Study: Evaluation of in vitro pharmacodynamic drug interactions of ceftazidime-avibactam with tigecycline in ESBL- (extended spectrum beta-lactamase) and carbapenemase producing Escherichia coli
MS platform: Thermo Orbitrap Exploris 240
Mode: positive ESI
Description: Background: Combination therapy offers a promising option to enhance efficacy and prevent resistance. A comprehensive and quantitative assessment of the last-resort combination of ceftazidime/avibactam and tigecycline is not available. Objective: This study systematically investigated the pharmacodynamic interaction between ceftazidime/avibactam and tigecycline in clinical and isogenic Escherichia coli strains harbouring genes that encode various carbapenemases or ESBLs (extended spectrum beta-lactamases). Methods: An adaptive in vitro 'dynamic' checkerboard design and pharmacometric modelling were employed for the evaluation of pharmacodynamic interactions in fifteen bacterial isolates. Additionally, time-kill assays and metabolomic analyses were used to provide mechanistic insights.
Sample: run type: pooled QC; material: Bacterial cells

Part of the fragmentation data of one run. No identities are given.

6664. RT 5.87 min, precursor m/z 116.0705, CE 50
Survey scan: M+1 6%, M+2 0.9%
peak_mz	Abund
116.0705	20
70.0650	100

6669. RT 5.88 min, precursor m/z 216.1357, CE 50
peak_mz	Abund
71.0683	59
70.0650	100

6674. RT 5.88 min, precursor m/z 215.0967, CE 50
peak_mz	Abund
70.0650	100

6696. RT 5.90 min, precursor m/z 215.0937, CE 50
peak_mz	Abund
70.0650	100

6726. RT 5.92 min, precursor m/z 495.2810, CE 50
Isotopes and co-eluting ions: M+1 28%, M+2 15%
peak_mz	Abund
461.2491	15
237.0555	16
228.4095	100
194.5883	15
116.6771	15
70.0651	67
66.1143	15

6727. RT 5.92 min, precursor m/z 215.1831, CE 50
peak_mz	Abund
70.0650	100

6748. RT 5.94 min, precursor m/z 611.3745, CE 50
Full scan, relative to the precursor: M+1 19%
peak_mz	Abund
228.4193	30
213.1239	48
205.2983	14
124.4838	12
116.0706	16
94.3032	13
77.1340	12
76.5165	13
74.4760	11
70.0650	100

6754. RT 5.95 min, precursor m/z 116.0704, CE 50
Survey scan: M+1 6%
peak_mz	Abund
116.0705	20
70.0650	100

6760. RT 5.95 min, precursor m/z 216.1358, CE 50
peak_mz	Abund
71.0683	57
70.0650	100

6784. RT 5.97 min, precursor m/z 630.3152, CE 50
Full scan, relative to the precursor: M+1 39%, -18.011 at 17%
peak_mz	Abund
602.6616	54
526.0569	46
211.1454	54
72.0809	65
70.0652	100

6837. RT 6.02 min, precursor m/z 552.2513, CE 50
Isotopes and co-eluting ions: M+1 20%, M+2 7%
peak_mz	Abund
478.0035	6
437.3449	5
247.1122	10
70.0650	100

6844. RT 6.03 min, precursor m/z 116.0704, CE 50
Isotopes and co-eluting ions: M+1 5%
peak_mz	Abund
116.0705	21
70.0650	100

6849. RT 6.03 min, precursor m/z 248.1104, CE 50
peak_mz	Abund
71.0683	51
70.0650	100

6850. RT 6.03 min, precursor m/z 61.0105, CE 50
peak_mz	Abund
61.0106	100
45.9871	8
44.9793	2
44.6306	1
42.0337	1

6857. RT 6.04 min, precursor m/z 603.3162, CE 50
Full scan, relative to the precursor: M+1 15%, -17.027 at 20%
peak_mz	Abund
518.5078	18
500.5887	19
387.7026	20
70.0649	100

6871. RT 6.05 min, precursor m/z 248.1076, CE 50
peak_mz	Abund
71.0683	50
70.0650	100

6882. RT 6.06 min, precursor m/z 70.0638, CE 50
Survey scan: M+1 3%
peak_mz	Abund
70.0650	100
43.0541	1
41.0384	1

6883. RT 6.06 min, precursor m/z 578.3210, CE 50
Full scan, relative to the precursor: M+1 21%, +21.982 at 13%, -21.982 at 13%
peak_mz	Abund
451.5662	15
420.3045	14
228.4227	34
79.1480	12
70.6777	15
70.0650	100

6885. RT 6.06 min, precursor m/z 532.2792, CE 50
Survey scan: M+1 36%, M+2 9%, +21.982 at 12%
peak_mz	Abund
304.1231	5
228.4429	8
228.4169	100
158.1994	5
70.0650	13

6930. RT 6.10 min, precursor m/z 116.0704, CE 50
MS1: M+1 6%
peak_mz	Abund
116.0705	20
70.0650	100

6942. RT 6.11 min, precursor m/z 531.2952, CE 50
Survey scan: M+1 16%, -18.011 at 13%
peak_mz	Abund
502.2327	51
240.9866	50
226.1568	70
209.1302	78
129.1023	64
125.0709	87
96.0809	44
85.0839	47
79.9133	43
72.0808	51
70.0652	100

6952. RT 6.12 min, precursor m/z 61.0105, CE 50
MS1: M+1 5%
peak_mz	Abund
61.0106	100
55.0264	1
45.9871	7
42.0337	2

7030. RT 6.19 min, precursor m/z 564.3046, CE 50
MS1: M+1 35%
peak_mz	Abund
215.1393	59
214.9270	45
173.1284	79
116.0703	78
72.0809	100
70.0650	77

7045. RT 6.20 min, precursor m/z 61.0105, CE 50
peak_mz	Abund
61.0105	100
45.9870	9
44.0324	4
43.5438	2
42.0337	2

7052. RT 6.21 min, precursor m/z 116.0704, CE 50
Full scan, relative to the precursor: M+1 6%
peak_mz	Abund
116.0705	22
70.0650	100

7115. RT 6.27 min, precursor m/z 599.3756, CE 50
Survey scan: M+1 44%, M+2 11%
peak_mz	Abund
499.3861	28
226.1558	99
209.1290	95
125.0711	51
86.0966	46
70.0652	100

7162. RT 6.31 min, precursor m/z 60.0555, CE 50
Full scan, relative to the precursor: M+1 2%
peak_mz	Abund
60.0555	100
43.0290	23

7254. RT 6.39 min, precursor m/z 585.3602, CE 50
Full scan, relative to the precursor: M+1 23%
peak_mz	Abund
556.1245	32
322.2278	28
243.7615	27
213.1932	31
209.1291	48
125.0703	45
86.0964	36
70.0651	100

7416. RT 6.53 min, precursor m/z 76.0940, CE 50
peak_mz	Abund
76.0941	79
60.0672	12
59.0676	100
58.0650	7

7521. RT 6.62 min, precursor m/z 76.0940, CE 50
peak_mz	Abund
76.0941	83
60.0673	14
59.0676	100
58.0651	4
